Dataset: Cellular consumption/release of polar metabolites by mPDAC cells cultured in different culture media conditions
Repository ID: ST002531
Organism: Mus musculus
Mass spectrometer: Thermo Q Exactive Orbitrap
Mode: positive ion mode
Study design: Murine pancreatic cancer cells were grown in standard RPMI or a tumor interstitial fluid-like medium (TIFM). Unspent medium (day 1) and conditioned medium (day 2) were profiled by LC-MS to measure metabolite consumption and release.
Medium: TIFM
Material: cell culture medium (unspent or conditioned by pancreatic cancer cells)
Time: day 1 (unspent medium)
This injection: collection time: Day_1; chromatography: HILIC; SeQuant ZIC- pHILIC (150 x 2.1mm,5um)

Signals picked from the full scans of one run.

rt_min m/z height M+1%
8.49 165.625 3.1e5 -
8.49 205.905 3.0e5 -
8.49 586.853 2.9e5 -
8.49 437.018 2.7e5 -
8.49 264.963 2.7e5 -
8.49 152.945 2.7e5 -
8.49 134.082 2.6e5 -
8.49 133.074 2.5e5 -
8.49 89.217 2.4e5 -
8.49 109.809 2.3e5 -
8.49 117.451 2.2e5 -
8.49 75.486 2.1e5 -
8.49 71.804 2.0e5 -
8.49 93.019 1.9e5 -
8.51 169.136 6.5e5 -
8.51 753.781 5.0e5 -
8.51 100.112 3.5e5 -
8.51 128.710 3.3e5 -
8.51 113.241 3.0e5 -
8.51 237.908 2.9e5 -
8.51 115.618 2.7e5 -
8.51 105.999 2.7e5 -
8.51 146.713 2.5e5 -
8.51 81.207 2.5e5 -
8.53 355.369 4.5e5 -
8.55 159.499 5.7e5 -
8.57 283.123 2.6e5 -
8.59 223.158 4.4e5 -
8.59 195.122 2.5e5 -
8.59 330.171 2.3e5 -
8.59 114.067 1.9e5 -
8.59 398.173 1.6e5 -
8.61 240.176 2.4e5 -
8.61 127.087 2.1e5 -
8.61 182.132 1.6e5 -
8.61 186.650 1.3e5 -
8.61 172.070 1.2e5 -
8.61 132.077 1.2e5 -
8.61 287.220 1.1e5 -
8.63 108.084 1.0e6 -
8.63 372.292 3.1e5 -
8.63 158.154 2.9e5 -
8.63 166.108 2.6e5 -
8.63 173.117 1.1e5 -
8.63 155.107 9.8e4 -
8.65 180.116 4.7e5 -
8.65 448.195 4.5e5 -
8.65 252.140 2.4e5 -
8.65 400.888 2.3e5 -
8.65 243.110 1.9e5 -
8.65 173.075 1.8e5 -
8.65 139.018 1.7e5 -
8.65 76.076 1.2e5 -
8.65 123.056 1.2e5 -
8.65 348.178 1.1e5 -
8.65 255.147 9.9e4 -
8.67 154.044 1.0e6 -
8.67 173.066 8.2e5 -
8.67 254.164 7.5e5 -
8.67 188.036 4.2e5 -
8.67 237.197 3.1e5 -
8.67 285.225 1.2e5 -
8.67 229.200 1.1e5 -
8.67 170.129 1.0e5 -
8.67 115.996 6.6e4 -
8.67 74.060 6.6e4 -
8.67 208.128 6.4e4 -
8.67 192.087 6.2e4 -
8.69 193.053 7.2e5 -
8.69 170.067 6.9e5 -
8.69 400.245 1.5e5 -
8.69 261.139 1.3e5 -
8.69 257.170 1.1e5 -
8.69 105.068 9.1e4 -
8.69 215.035 7.1e4 -
8.69 220.134 6.9e4 -
8.69 201.160 6.6e4 -
8.71 143.082 4.8e5 -
8.71 149.027 4.6e5 -
8.71 145.098 3.1e5 -
8.71 104.067 1.5e5 -
8.71 162.087 9.5e4 -
8.71 253.160 6.9e4 -
8.71 244.094 4.8e4 -
8.73 201.088 1.3e5 -
8.73 150.113 1.2e5 -
8.73 224.129 1.0e5 -
8.73 104.076 8.1e4 -
8.73 158.101 7.6e4 -
8.73 242.159 6.2e4 -
8.73 138.050 6.2e4 -
8.73 234.918 6.2e4 -
8.73 271.362 4.9e4 -
8.75 394.354 8.8e4 -
8.75 335.019 7.4e4 -
8.75 246.109 6.6e4 -
8.75 159.113 6.4e4 -
8.75 225.124 5.9e4 -
8.75 177.128 4.2e4 -
8.77 128.954 4.6e5 -
8.77 172.097 1.0e5 -
8.77 199.145 9.0e4 -
8.77 440.386 7.6e4 -
8.77 198.113 7.1e4 -
8.77 144.928 6.9e4 -
8.77 118.082 6.4e4 -
8.77 306.182 6.2e4 -
8.77 482.406 5.9e4 -
8.77 171.105 5.0e4 -
8.77 335.158 4.2e4 -
8.77 294.207 4.1e4 -
8.77 92.071 4.1e4 -
8.77 469.809 4.1e4 -
8.77 177.070 4.0e4 -
8.77 115.087 4.0e4 -
8.79 156.077 5.5e5 -
8.79 234.118 1.4e5 -
8.79 212.085 1.1e5 -
8.79 123.041 1.1e5 -
8.79 319.172 9.9e4 -
8.79 228.100 9.5e4 -
8.79 950.711 6.6e4 -
8.79 215.103 6.4e4 -
8.79 180.045 6.1e4 -
8.79 326.197 5.4e4 -
8.79 79.990 5.2e4 -
8.79 354.338 5.2e4 -
8.79 103.956 4.3e4 -
8.79 424.364 4.2e4 -
8.79 213.143 3.9e4 -
8.79 396.917 3.9e4 -
8.81 217.111 1.5e5 -
8.81 313.177 1.5e5 -
8.81 184.064 1.2e5 -
8.81 266.127 7.4e4 -
8.81 173.129 6.2e4 -
8.81 228.124 6.1e4 -
8.81 405.201 5.7e4 -
8.81 401.888 5.0e4 -
8.81 204.099 5.0e4 -
8.83 193.134 1.7e5 -
8.83 122.027 1.6e5 -
8.83 174.098 1.2e5 -
8.83 247.130 1.1e5 -
8.83 203.103 6.9e4 -
8.83 94.053 6.6e4 -
8.83 227.140 4.7e4 -
8.83 108.069 4.6e4 -
8.83 154.087 4.6e4 -
8.83 181.100 4.4e4 -
8.83 232.191 4.4e4 -
8.83 231.125 4.2e4 -
8.85 168.077 5.9e5 8
8.85 289.153 4.8e5 -
8.85 300.260 1.8e5 -
8.85 180.087 1.6e5 -
8.85 150.634 1.5e5 -
8.85 158.057 1.3e5 -
8.85 280.155 1.1e5 -
8.85 189.088 9.5e4 -
8.85 148.061 9.3e4 -
8.85 154.117 7.4e4 -
8.85 416.216 4.8e4 -
8.85 299.157 4.4e4 -
8.85 342.191 4.3e4 -
8.85 360.324 4.1e4 -
8.85 237.137 3.8e4 -
8.87 211.130 1.4e5 -
8.87 299.204 7.7e4 -
8.87 222.113 7.5e4 -
8.87 292.153 4.7e4 -
8.87 172.111 4.5e4 -
8.87 118.091 4.4e4 -
8.89 212.114 1.3e5 -
8.89 197.151 1.0e5 -
8.89 164.092 8.8e4 -
8.89 147.077 7.4e4 -
8.89 163.110 7.4e4 -
8.89 102.128 7.0e4 -
8.89 272.127 6.1e4 -
8.89 198.191 5.9e4 -
8.89 140.119 4.7e4 -
8.89 220.065 4.6e4 -
8.89 218.103 4.4e4 -
8.91 263.136 1.4e5 -
8.91 337.135 6.8e4 -
8.91 155.082 4.2e4 -
8.91 950.823 4.2e4 -
8.91 318.301 4.1e4 -
8.93 357.136 1.8e5 -
8.93 253.079 1.3e5 -
8.93 260.975 9.2e4 -
8.93 200.129 5.6e4 -
8.93 141.066 4.0e4 -
8.95 203.016 3.5e5 -
8.95 238.993 1.7e5 -
8.95 310.311 1.3e5 -
8.95 80.948 7.3e4 -
8.97 320.167 6.6e5 -
8.97 161.097 7.1e4 -
